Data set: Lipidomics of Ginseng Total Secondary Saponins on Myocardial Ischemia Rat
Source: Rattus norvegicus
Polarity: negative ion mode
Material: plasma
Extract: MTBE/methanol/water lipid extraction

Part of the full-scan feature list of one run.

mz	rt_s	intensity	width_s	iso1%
764.525	718	5.6e3	5	-
942.497	718	4.8e3	5	-
814.517	718	2.3e3	10	78
892.533	719	5.6e3	7	75
915.478	719	5.1e3	4	-
858.561	719	2.3e3	4	-
568.363	719	2.2e3	12	-
857.314	719	1.6e3	5	120
857.745	719	1.5e3	4	-
858.442	719	1.3e3	4	-
759.568	720	3.3e3	9	-
778.570	720	1.9e3	7	-
400.273	721	4.8e3	4	-
901.507	721	4.7e3	7	-
416.759	721	4.3e3	5	-
790.517	721	4.1e3	4	53
801.531	721	3.8e3	4	-
934.524	722	3.3e3	15	-
908.520	722	3.1e3	13	-
441.767	724	6.3e3	7	42
740.525	724	3.6e3	9	44
870.587	724	2.7e3	8	-
729.179	724	2.5e3	4	-
951.523	725	5.4e3	5	-
736.493	725	3.3e3	4	-
862.560	725	1.9e3	8	-
856.549	726	3.7e3	3	-
910.522	726	3.0e3	4	-
860.583	726	2.4e3	4	-
871.655	726	2.2e3	6	-
850.817	728	3.8e3	5	72
850.764	728	3.5e3	10	52
850.843	728	3.5e3	7	60
889.572	728	3.3e3	7	-
850.267	728	2.9e3	5	127
850.860	728	2.7e3	7	-
850.880	728	2.6e3	6	87
894.588	728	2.5e3	4	-
850.939	728	2.5e3	10	85
851.730	728	2.4e3	12	-
850.965	728	2.3e3	7	-
850.243	728	2.2e3	11	-
850.182	728	2.1e3	10	-
851.137	728	1.8e3	4	248
850.994	728	1.8e3	13	-
850.010	728	1.3e3	4	226
747.462	729	5.1e3	6	37
851.481	729	5.0e3	6	-
850.781	729	4.3e3	5	43
851.420	729	3.9e3	9	-
850.920	729	3.5e3	6	108
850.851	729	3.3e3	6	64
850.289	729	3.2e3	9	132
850.302	729	3.1e3	6	85
851.682	729	3.1e3	6	-
850.899	729	3.1e3	9	77
851.116	729	2.7e3	9	153
850.149	729	2.6e3	6	70
850.224	729	2.4e3	6	-
850.869	729	2.3e3	5	96
747.826	729	2.2e3	5	-
851.001	729	2.2e3	6	-
747.781	729	2.2e3	4	-
850.207	729	2.1e3	9	-
850.975	729	2.0e3	6	138
747.919	729	2.0e3	5	-
747.793	729	1.9e3	4	-
747.348	729	1.8e3	10	115
850.259	729	1.8e3	12	-
852.268	729	1.8e3	6	-
850.195	729	1.8e3	8	-
850.164	729	1.8e3	5	-
851.700	729	1.7e3	6	-
851.838	729	1.5e3	8	-
851.254	730	2.4e3	7	77
850.277	730	1.9e3	10	-
850.039	730	1.7e3	4	208
610.420	730	1.7e3	11	-
748.621	731	4.5e3	5	-
738.508	731	4.2e3	4	-
748.599	731	3.9e3	6	-
747.354	731	3.5e3	4	122
747.844	731	3.2e3	5	-
747.833	731	3.1e3	4	-
831.528	731	3.0e3	10	-
747.799	731	2.5e3	5	-
747.282	731	2.3e3	4	140
748.461	731	2.1e3	4	-
747.911	731	2.0e3	5	-
747.301	731	1.7e3	6	-
748.395	731	1.5e3	5	-
747.237	731	1.5e3	7	-
869.556	732	7.2e3	4	-
847.535	732	7.2e3	7	55
438.288	732	5.4e3	5	-
766.504	732	5.4e3	4	-
829.558	732	4.5e3	5	-
838.561	732	4.1e3	12	41
823.599	732	3.0e3	7	-
766.565	732	2.0e3	5	-
747.875	732	1.2e3	5	-
944.565	733	5.4e3	4	-
820.572	733	3.7e3	4	-
791.490	733	2.2e3	8	-
852.612	734	1.8e3	7	-
827.601	735	6.3e3	6	-
920.566	735	5.6e3	4	-
426.790	735	5.1e3	13	-
826.762	735	4.0e3	4	-
853.533	735	3.7e3	12	-
910.524	735	3.7e3	5	78
826.326	735	3.1e3	6	96
827.420	735	2.6e3	4	-
852.547	735	2.5e3	10	-
826.770	736	4.9e3	4	-
826.287	736	3.1e3	7	-
835.570	737	2.7e3	9	-
886.377	738	5.9e3	6	-
885.852	738	4.6e3	4	94
886.693	738	4.5e3	4	-
885.228	738	4.4e3	5	-
885.251	738	4.4e3	4	70
885.922	738	4.4e3	5	-
885.281	738	4.3e3	4	150
886.345	738	4.3e3	5	96
627.409	738	4.0e3	9	-
886.296	738	3.7e3	5	184
886.137	738	3.6e3	5	216
886.068	738	3.3e3	6	220
885.105	738	3.2e3	4	-
825.559	738	2.2e3	5	-
886.151	739	4.3e3	5	205
885.970	739	3.5e3	5	120
885.162	739	3.5e3	5	-
885.196	739	2.9e3	4	-
885.185	739	2.8e3	7	-
834.567	739	2.8e3	18	-
803.598	740	6.2e3	4	61
802.332	740	4.4e3	4	139
802.287	740	3.9e3	6	60
803.689	740	3.2e3	6	-
802.774	740	2.6e3	4	-
885.881	741	4.7e3	5	-
802.303	741	3.0e3	7	77
852.531	742	4.7e3	18	-
825.613	743	4.1e3	7	-
842.548	744	6.1e3	16	-
829.648	744	2.8e3	5	-
828.200	744	2.0e3	5	111
820.542	746	4.3e3	5	-
828.416	746	2.7e3	4	-
955.553	747	3.5e3	6	-
880.566	748	6.8e3	8	-
871.563	748	3.3e3	6	-
879.176	748	1.8e3	4	201
724.507	749	5.8e3	6	-
879.635	749	5.2e3	5	-
962.554	749	5.0e3	4	-
878.799	749	3.4e3	4	53
879.432	749	3.3e3	5	-
878.384	749	3.3e3	6	186
878.808	749	3.1e3	4	-
602.386	749	2.8e3	13	-
878.885	749	2.8e3	5	-
878.260	749	2.7e3	4	167
878.324	749	2.7e3	4	136
878.828	749	2.7e3	5	88
878.989	749	2.5e3	4	93
878.952	749	2.5e3	7	92
878.241	749	2.0e3	4	-
899.602	749	1.6e3	7	-
878.865	750	2.8e3	5	82
879.720	750	2.5e3	4	-
601.393	750	2.4e3	14	-
879.836	750	1.9e3	5	-
716.475	751	6.0e3	12	-
762.566	751	4.8e3	4	-
803.197	752	6.6e3	6	-
836.546	752	5.0e3	7	-
949.670	752	2.1e3	5	-
870.576	754	3.9e3	10	-
440.304	755	7.2e3	5	-
402.294	756	3.9e3	5	-
854.000	756	2.7e3	5	245
853.980	756	2.1e3	9	194
855.468	757	7.3e3	6	-
855.450	757	7.0e3	4	-
854.885	757	6.6e3	4	76
854.859	757	6.5e3	5	72
854.278	757	6.5e3	4	137
855.432	757	6.4e3	4	-
854.947	757	6.2e3	4	115
854.903	757	6.0e3	4	85
854.876	757	5.9e3	5	81
855.415	757	5.9e3	4	-
855.017	757	5.8e3	4	86
854.912	757	5.7e3	4	88
854.323	757	5.7e3	4	120
854.991	757	5.7e3	4	81
854.330	757	5.7e3	5	117
854.938	757	5.6e3	5	83
854.929	757	5.6e3	7	117
854.964	757	5.3e3	4	85
854.296	757	5.3e3	5	165
854.894	757	5.1e3	4	99
854.213	757	5.0e3	4	-
854.982	757	4.8e3	4	106
854.955	757	4.5e3	4	99
855.195	757	4.4e3	4	-
855.177	757	4.4e3	4	242
855.204	757	4.2e3	4	-
854.144	757	4.0e3	4	-
855.257	757	3.9e3	4	107
855.230	757	3.7e3	6	-
855.247	757	3.6e3	4	-
853.896	757	3.3e3	4	121
854.117	757	3.1e3	4	-
854.065	757	3.0e3	4	243
853.912	757	1.9e3	6	229
854.973	758	5.9e3	5	147
855.151	758	4.8e3	4	230
854.999	758	4.6e3	4	100
854.174	758	4.4e3	4	-
854.084	758	3.0e3	4	-
804.714	758	2.0e3	5	-
830.314	760	4.3e3	6	128
830.349	760	3.8e3	6	-
830.341	760	3.5e3	7	80
831.008	760	3.4e3	5	152
830.937	760	2.6e3	5	-
869.605	761	5.5e3	6	-
830.358	761	5.1e3	6	205
830.375	761	5.1e3	6	140
830.213	761	4.1e3	4	-
830.869	761	4.0e3	4	65
830.290	761	3.9e3	5	132
830.307	761	3.7e3	5	150
830.908	761	3.5e3	6	-
830.179	761	3.2e3	5	-
830.257	761	3.2e3	5	-
830.264	761	3.1e3	10	-
830.880	761	3.0e3	9	-
830.124	761	2.4e3	5	-
830.029	761	2.4e3	5	181
856.098	761	2.2e3	13	-
832.186	761	1.6e3	5	-
854.568	762	6.2e3	5	-
830.382	762	5.5e3	8	171
831.693	762	4.9e3	5	-
830.828	762	4.3e3	5	-
830.272	762	3.7e3	8	140
830.333	762	3.6e3	10	78
830.863	762	3.6e3	5	72
830.297	762	3.3e3	6	125
831.918	762	3.1e3	10	-
830.086	762	2.9e3	5	210
830.226	762	2.8e3	6	-
830.066	762	2.8e3	5	226
831.805	763	3.5e3	5	-
830.961	763	3.3e3	7	88
831.779	763	3.0e3	10	-
830.192	763	3.0e3	6	-
830.281	763	2.8e3	6	-
830.991	763	2.0e3	5	-
440.303	764	5.4e3	4	-
830.820	764	3.7e3	9	-
831.905	764	1.9e3	7	-
792.556	765	4.9e3	12	-
857.643	765	4.0e3	7	-
856.410	765	1.7e3	9	-
856.818	766	1.8e3	6	-
889.582	767	7.2e3	5	-
936.595	767	4.5e3	5	-
897.596	767	2.7e3	4	-
856.866	767	2.2e3	5	-
848.572	768	6.4e3	8	56
992.585	768	5.7e3	5	-
940.569	768	5.6e3	5	-
780.568	768	5.3e3	4	-
914.569	768	4.7e3	5	87
851.564	768	3.7e3	9	-
857.553	768	2.9e3	8	-
908.601	769	6.0e3	5	-
830.570	769	5.1e3	6	-
915.597	769	3.3e3	5	-
885.599	769	1.8e3	5	-
899.614	770	5.4e3	5	-
422.304	770	5.3e3	4	-
834.579	771	4.4e3	6	-
939.643	771	4.3e3	6	-
882.599	773	4.3e3	6	-
852.577	773	4.0e3	7	-
854.574	773	3.9e3	8	-
751.508	773	1.8e3	6	-
890.553	774	5.5e3	4	-
834.506	774	2.5e3	5	-
891.597	775	4.6e3	5	-
891.570	775	2.7e3	10	-
858.540	775	1.8e3	11	-
820.620	776	6.0e3	10	-
916.570	776	5.9e3	5	-
793.600	776	3.7e3	7	-
833.663	777	3.9e3	5	-
832.397	777	2.1e3	5	122
832.358	777	1.9e3	5	-
832.233	777	1.5e3	7	-
429.311	778	7.2e3	7	-
890.630	778	3.1e3	7	-
856.836	778	2.3e3	10	-
856.939	778	2.0e3	5	-
855.377	778	1.9e3	5	130
832.907	778	1.3e3	6	-
848.630	779	7.3e3	12	-
856.712	779	6.4e3	5	-
856.728	779	4.9e3	4	-
856.692	779	4.1e3	8	-
856.755	779	3.6e3	5	-
855.458	779	3.6e3	5	111
855.892	779	3.1e3	5	-
855.964	779	2.8e3	8	-
855.866	779	2.8e3	5	-
855.913	779	2.8e3	9	72
855.874	779	2.7e3	4	-
855.317	779	2.2e3	4	161
856.003	779	1.9e3	5	132
856.859	779	1.8e3	5	-
414.822	780	7.2e3	4	61
769.624	780	6.1e3	6	-
829.600	780	5.2e3	7	-
855.347	780	2.6e3	5	-
855.948	780	2.0e3	5	-
855.260	780	1.4e3	7	-
991.636	781	6.4e3	5	65
881.676	781	5.8e3	5	-
894.673	781	5.1e3	7	-
844.544	781	2.3e3	12	-
610.542	782	7.0e3	4	-
875.613	782	4.9e3	9	-
764.561	782	4.6e3	11	-
890.567	782	4.4e3	15	-
892.605	782	3.5e3	13	-
956.677	782	3.2e3	5	-
747.567	783	5.0e3	13	-
842.628	783	4.6e3	11	53
871.583	783	2.7e3	15	-
826.644	783	2.7e3	9	-
939.643	784	6.5e3	59	64
754.577	784	5.9e3	5	-
888.594	784	4.3e3	5	-
805.645	784	3.8e3	5	49
971.663	784	2.8e3	4	-
844.560	784	2.7e3	11	-
717.478	784	2.1e3	12	-
874.609	784	1.5e3	5	-
896.639	785	4.4e3	5	-
914.551	785	3.9e3	7	-
914.609	785	2.9e3	5	-
872.579	785	2.9e3	5	-
770.571	785	2.7e3	10	-
820.563	785	2.2e3	5	-
922.656	785	2.1e3	8	-
413.279	785	1.7e3	8	-
849.670	786	6.2e3	5	-
867.633	786	5.6e3	5	-
850.560	786	5.2e3	30	-
863.554	786	5.1e3	7	38
627.409	786	4.6e3	63	-
865.658	786	4.4e3	8	64
836.534	786	4.2e3	8	63
816.613	786	4.0e3	7	-
943.674	786	3.4e3	5	-
870.549	786	2.1e3	12	-
899.583	786	1.9e3	8	-
936.632	787	3.6e3	4	-
860.598	787	2.9e3	10	-
808.619	787	2.4e3	3	-
874.677	787	1.8e3	9	-
876.602	787	1.6e3	7	-
878.651	787	1.4e3	11	-
979.636	788	5.6e3	8	66
898.655	788	5.1e3	5	46
879.596	788	3.7e3	21	-
835.643	788	3.7e3	7	-
969.608	788	3.3e3	5	-
842.673	788	2.9e3	5	-
783.640	789	7.1e3	7	52
602.387	789	4.9e3	54	-
927.622	789	4.1e3	7	-
928.641	789	3.8e3	5	-
918.611	789	2.7e3	4	-
844.589	789	1.6e3	5	-
871.552	789	1.6e3	7	-
844.692	789	1.2e3	4	-
882.674	790	4.2e3	13	-
863.664	790	2.6e3	10	-
845.564	790	1.9e3	14	-
826.515	790	1.6e3	9	-
766.540	790	1.3e3	9	-
702.545	792	5.2e3	4	-
923.583	792	2.0e3	14	-
